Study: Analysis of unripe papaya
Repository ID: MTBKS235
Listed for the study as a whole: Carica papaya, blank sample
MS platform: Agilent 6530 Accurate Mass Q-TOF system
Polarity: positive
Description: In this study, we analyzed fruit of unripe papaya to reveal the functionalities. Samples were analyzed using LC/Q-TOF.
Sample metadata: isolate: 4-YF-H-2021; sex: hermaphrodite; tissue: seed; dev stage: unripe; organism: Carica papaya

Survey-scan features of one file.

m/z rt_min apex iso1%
606.183 2.00 1.6e3 -
183.551 2.00 1.6e3 -
664.113 2.00 1.5e3 -
104.070 2.01 3.9e3 -
601.202 2.01 2.5e3 38
191.044 2.01 2.0e3 -
762.741 2.01 1.8e3 75
290.575 2.01 1.5e3 -
512.147 2.01 1.4e3 -
438.166 2.01 3.0e3 29
164.066 2.01 2.7e3 -
708.203 2.01 2.5e3 -
762.244 2.01 1.7e3 112
339.132 2.01 1.7e3 -
561.145 2.01 1.5e3 -
221.025 2.01 1.4e3 -
397.141 2.01 1.3e3 -
241.151 2.01 3.4e3 -
463.177 2.01 3.3e3 -
637.223 2.01 2.9e3 -
168.062 2.01 2.5e3 -
478.163 2.01 2.2e3 -
418.155 2.01 1.7e3 -
86.032 2.01 1.6e3 -
55.018 2.01 1.4e3 -
218.102 2.02 2.0e3 -
327.115 2.02 1.9e3 -
527.158 2.02 1.7e3 -
229.073 2.02 1.7e3 -
179.055 2.02 1.5e3 -
740.168 2.02 1.4e3 -
189.084 2.02 1.3e3 -
144.064 2.02 3.2e3 -
109.027 2.02 2.7e3 -
241.071 2.02 1.6e3 -
652.226 2.02 1.5e3 54
705.707 2.02 1.3e3 62
225.013 2.02 1.3e3 -
883.248 2.03 2.1e3 -
176.051 2.03 1.8e3 -
606.187 2.03 1.7e3 -
638.218 2.03 1.3e3 -
875.264 2.03 2.3e3 74
193.054 2.03 2.0e3 -
183.548 2.03 1.9e3 -
486.174 2.03 1.6e3 -
543.129 2.03 3.4e3 -
115.038 2.03 3.2e3 -
186.074 2.03 3.1e3 -
280.097 2.03 3.1e3 -
187.105 2.03 2.4e3 -
519.177 2.03 2.1e3 -
339.138 2.03 2.0e3 -
228.089 2.03 1.2e3 -
363.113 2.04 3.9e3 -
542.139 2.04 3.1e3 -
203.094 2.04 1.9e3 -
745.203 2.04 1.5e3 46
740.158 2.04 1.4e3 -
273.209 2.04 1.4e3 -
883.748 2.04 1.3e3 74
837.127 2.04 3.2e3 34
176.008 2.04 2.7e3 -
254.067 2.04 1.4e3 -
705.206 2.05 3.4e3 -
192.555 2.05 2.4e3 -
415.052 2.05 2.0e3 -
220.109 2.05 2.0e3 -
396.032 2.05 1.4e3 -
366.114 2.05 1.3e3 -
203.047 2.05 4.0e3 -
385.088 2.05 2.8e3 -
146.054 2.05 2.8e3 -
219.091 2.05 1.8e3 -
324.130 2.05 1.6e3 -
289.556 2.05 1.6e3 -
61.039 2.05 1.5e3 -
380.159 2.05 1.2e3 -
545.143 2.06 1.9e3 54
363.608 2.06 1.9e3 -
573.106 2.06 1.6e3 -
364.109 2.06 1.5e3 -
281.570 2.06 2.6e3 -
275.996 2.06 1.5e3 -
709.199 2.06 1.3e3 -
371.093 2.06 3.9e3 23
577.102 2.06 2.1e3 -
355.606 2.06 2.0e3 -
274.581 2.06 1.6e3 -
203.098 2.06 1.5e3 -
371.096 2.07 3.7e3 -
272.084 2.07 3.6e3 -
362.595 2.07 3.5e3 -
245.048 2.07 1.6e3 -
174.041 2.07 1.6e3 -
379.091 2.07 1.5e3 -
263.065 2.07 2.2e3 -
184.061 2.07 2.2e3 -
624.226 2.07 1.4e3 -
308.106 2.07 1.3e3 -
396.036 2.07 1.2e3 -
143.020 2.08 2.4e3 -
414.044 2.08 1.9e3 -
412.101 2.08 1.3e3 -
73.028 2.08 2.1e3 -
607.203 2.08 1.8e3 -
839.235 2.08 1.5e3 -
605.199 2.08 1.3e3 -
249.107 2.08 1.8e3 -
545.149 2.08 1.6e3 -
155.018 2.09 2.7e3 -
184.056 2.09 2.7e3 -
135.081 2.09 2.4e3 -
199.024 2.09 1.5e3 -
216.977 2.09 1.4e3 -
465.060 2.09 1.3e3 -
246.177 2.09 1.3e3 -
397.038 2.09 1.7e3 -
222.096 2.09 1.2e3 -
411.099 2.10 3.7e3 -
176.013 2.10 2.0e3 -
182.097 2.10 1.6e3 -
513.116 2.10 1.6e3 -
146.113 2.10 1.5e3 -
114.091 2.10 1.4e3 -
265.090 2.10 1.3e3 -
539.186 2.10 2.2e3 -
571.139 2.10 1.7e3 -
464.070 2.10 1.5e3 -
413.093 2.10 1.3e3 -
280.995 2.10 1.3e3 -
203.043 2.11 2.5e3 -
158.079 2.11 1.9e3 -
495.013 2.11 1.7e3 -
501.127 2.11 1.5e3 -
301.015 2.11 1.2e3 -
162.107 2.11 3.6e3 -
649.256 2.11 2.2e3 33
280.106 2.11 1.6e3 -
261.105 2.11 1.6e3 -
115.083 2.11 1.4e3 -
260.188 2.11 1.4e3 -
320.147 2.12 1.9e3 -
425.170 2.12 3.0e3 -
213.061 2.12 2.9e3 -
349.203 2.12 2.9e3 -
157.094 2.12 1.8e3 -
253.114 2.13 2.1e3 -
184.059 2.13 2.1e3 -
349.071 2.13 1.2e3 -
191.036 2.13 2.8e3 -
487.193 2.13 1.8e3 -
205.042 2.13 1.7e3 -
303.062 2.13 1.6e3 -
330.133 2.13 1.5e3 -
280.991 2.13 1.5e3 -
215.044 2.13 1.4e3 -
161.035 2.13 2.7e3 -
558.196 2.13 2.3e3 -
176.009 2.13 1.3e3 -
162.073 2.14 2.7e3 -
114.089 2.14 1.8e3 -
349.066 2.14 1.6e3 -
301.135 2.14 1.5e3 -
182.094 2.14 1.4e3 -
238.036 2.15 3.6e3 -
203.102 2.15 1.7e3 -
330.137 2.15 1.4e3 -
181.083 2.16 1.3e3 -
257.083 2.16 1.7e3 -
413.105 2.16 1.6e3 -
353.147 2.16 1.4e3 -
219.095 2.17 2.0e3 -
184.060 2.17 1.4e3 -
215.048 2.17 1.4e3 -
206.102 2.17 1.2e3 -
124.036 2.17 4.0e3 -
129.053 2.17 3.9e3 -
506.165 2.17 2.7e3 -
323.120 2.17 2.0e3 -
233.053 2.17 1.5e3 -
265.017 2.18 2.1e3 -
306.128 2.18 2.0e3 -
228.104 2.18 1.7e3 -
140.954 2.18 1.2e3 -
207.050 2.18 4.0e3 -
269.110 2.18 3.3e3 29
232.123 2.18 2.4e3 -
249.103 2.18 1.6e3 -
142.046 2.18 1.5e3 -
146.075 2.18 1.3e3 -
222.054 2.18 1.2e3 -
320.142 2.18 1.2e3 -
206.097 2.18 1.5e3 -
282.113 2.18 1.4e3 -
151.074 2.19 1.4e3 -
117.066 2.19 1.3e3 -
297.133 2.19 3.7e3 -
438.166 2.19 3.7e3 -
358.131 2.20 1.9e3 -
439.159 2.20 1.5e3 -
288.199 2.20 3.0e3 -
307.141 2.20 2.5e3 -
274.183 2.20 2.0e3 -
119.016 2.20 2.5e3 -
115.038 2.20 2.2e3 -
273.093 2.20 1.9e3 -
203.043 2.20 1.3e3 -
394.176 2.21 3.4e3 -
128.069 2.21 3.3e3 -
143.030 2.22 3.6e3 -
247.043 2.22 2.0e3 -
192.050 2.22 1.7e3 -
125.069 2.22 1.2e3 -
164.071 2.22 1.2e3 -
130.965 2.22 1.2e3 -
232.118 2.22 3.0e3 -
291.118 2.22 2.2e3 -
368.156 2.22 1.4e3 -
212.109 2.23 4.0e3 -
217.115 2.23 3.7e3 -
161.040 2.23 3.2e3 -
233.049 2.23 2.3e3 -
298.093 2.23 1.9e3 -
161.974 2.23 1.3e3 -
134.070 2.24 2.1e3 -
122.962 2.24 1.7e3 -
158.001 2.24 1.4e3 -
182.982 2.24 1.4e3 -
301.019 2.24 1.4e3 -
111.008 2.24 1.4e3 -
361.152 2.24 1.4e3 -
301.116 2.25 1.9e3 -
211.077 2.25 2.0e3 -
314.105 2.25 2.0e3 -
97.967 2.25 1.9e3 -
298.099 2.25 1.8e3 -
179.052 2.25 1.4e3 -
368.158 2.25 2.1e3 -
158.964 2.26 3.4e3 12
183.047 2.26 2.1e3 24
241.074 2.26 1.6e3 -
254.113 2.26 1.4e3 -
205.043 2.27 1.2e3 -
300.126 2.27 1.2e3 -
232.042 2.27 3.4e3 -
119.033 2.27 2.2e3 -
149.950 2.27 1.7e3 -
161.977 2.27 1.5e3 -
112.004 2.27 1.4e3 -
213.050 2.27 1.2e3 -
291.124 2.28 3.3e3 -
84.959 2.28 1.4e3 -
265.023 2.28 1.3e3 -
189.121 2.28 3.4e3 -
151.033 2.28 3.2e3 -
245.102 2.28 1.7e3 -
153.054 2.28 2.1e3 -
168.050 2.28 2.0e3 -
125.985 2.28 1.9e3 -
287.112 2.28 1.9e3 -
269.110 2.29 2.0e3 -
254.110 2.29 1.7e3 -
187.138 2.29 3.2e3 -
158.038 2.29 1.3e3 -
128.950 2.29 1.2e3 -
203.001 2.30 2.8e3 -
234.129 2.30 2.5e3 -
241.078 2.30 2.5e3 -
450.251 2.30 1.4e3 -
109.029 2.30 1.3e3 -
128.033 2.30 3.9e3 -
207.146 2.30 3.9e3 -
409.191 2.30 1.9e3 -
153.049 2.30 1.7e3 -
287.117 2.30 1.6e3 -
349.152 2.30 1.4e3 -
283.131 2.30 1.2e3 -
664.161 2.31 3.1e3 38
127.036 2.31 3.7e3 -
281.270 2.31 1.8e3 -
392.160 2.31 1.8e3 -
460.201 2.31 1.7e3 -
203.133 2.31 1.7e3 -
144.098 2.31 1.6e3 -
239.100 2.31 1.5e3 -
176.097 2.31 1.5e3 -
366.146 2.31 1.4e3 -
215.037 2.31 1.3e3 -
113.020 2.31 1.2e3 -
250.124 2.32 3.8e3 -
408.095 2.32 3.6e3 -
391.068 2.32 2.7e3 -
368.153 2.32 2.2e3 -
278.122 2.32 2.1e3 -
335.142 2.32 1.4e3 -
220.110 2.32 1.2e3 -
238.089 2.32 3.9e3 -
364.191 2.32 3.3e3 -
245.073 2.32 2.7e3 -
216.624 2.32 2.6e3 -
241.074 2.32 2.1e3 -
467.049 2.32 2.1e3 -
245.110 2.32 2.0e3 -
284.098 2.32 1.6e3 -
143.077 2.32 1.3e3 -
294.116 2.33 3.7e3 -
275.121 2.33 3.1e3 -
198.099 2.33 3.0e3 -
365.152 2.33 2.4e3 -
173.090 2.33 2.1e3 -
388.110 2.33 2.1e3 -
340.125 2.33 1.6e3 -
131.047 2.33 1.6e3 -
392.155 2.33 1.5e3 -
155.015 2.33 1.5e3 -
499.107 2.33 1.3e3 -
378.146 2.33 1.2e3 -
233.104 2.33 3.9e3 -
380.159 2.33 2.7e3 -
162.074 2.33 2.5e3 -
234.122 2.33 2.4e3 -
304.146 2.33 1.9e3 -
426.149 2.33 1.4e3 -
162.104 2.33 1.4e3 -
112.084 2.33 1.2e3 -
233.107 2.33 3.7e3 -
395.160 2.33 3.4e3 -
129.017 2.33 2.2e3 -
419.076 2.33 2.0e3 -
406.173 2.33 1.7e3 -
613.155 2.33 1.5e3 -
217.018 2.33 1.4e3 -
147.018 2.33 1.3e3 -
148.075 2.34 3.5e3 -
167.019 2.34 2.6e3 -
175.012 2.34 2.4e3 -
228.047 2.34 2.1e3 -
95.009 2.34 1.8e3 -
218.035 2.34 1.8e3 -
178.041 2.34 1.6e3 -
246.987 2.34 1.3e3 -
55.054 2.34 1.7e3 -
382.181 2.34 1.7e3 -
169.037 2.34 1.5e3 -
319.970 2.34 1.2e3 -
301.040 2.35 3.0e3 -
356.151 2.35 2.9e3 -
201.128 2.35 2.2e3 -
369.008 2.35 2.2e3 -
278.116 2.35 2.0e3 -
189.081 2.35 2.0e3 -
337.059 2.35 3.3e3 -
343.133 2.35 1.8e3 -
307.580 2.35 1.8e3 -
131.084 2.35 1.4e3 -
381.071 2.35 1.2e3 -
310.134 2.36 3.3e3 -
139.053 2.36 1.8e3 -
404.974 2.36 1.6e3 -
471.078 2.36 1.7e3 -
295.110 2.37 3.8e3 -
148.071 2.37 3.5e3 -
169.033 2.37 2.1e3 -
146.515 2.37 1.8e3 -
237.966 2.37 1.7e3 -
147.017 2.37 1.6e3 -
224.073 2.38 3.3e3 -
89.023 2.38 2.2e3 -
126.044 2.38 1.6e3 -
383.161 2.38 1.6e3 -
154.502 2.38 1.2e3 -
172.094 2.38 2.0e3 -
310.127 2.38 3.1e3 -
100.008 2.39 3.1e3 -
230.995 2.39 2.1e3 -
147.171 2.39 1.5e3 -
317.966 2.39 1.4e3 -
86.992 2.39 2.0e3 -
207.047 2.39 1.4e3 -
248.105 2.39 1.3e3 -
231.987 2.40 1.9e3 -
337.058 2.40 3.2e3 24
238.083 2.40 1.4e3 -
278.113 2.40 1.3e3 -
224.078 2.40 3.7e3 -
273.005 2.40 2.0e3 -
153.023 2.40 1.3e3 -
139.977 2.40 1.2e3 -
404.967 2.41 2.1e3 -
219.129 2.41 1.4e3 -
426.039 2.41 2.6e3 -
146.513 2.41 1.7e3 -
427.035 2.42 1.9e3 -
148.074 2.42 3.4e3 -
324.969 2.42 2.1e3 -
323.970 2.42 1.8e3 -
124.011 2.42 1.6e3 -
187.104 2.42 1.3e3 -
254.967 2.43 3.7e3 19
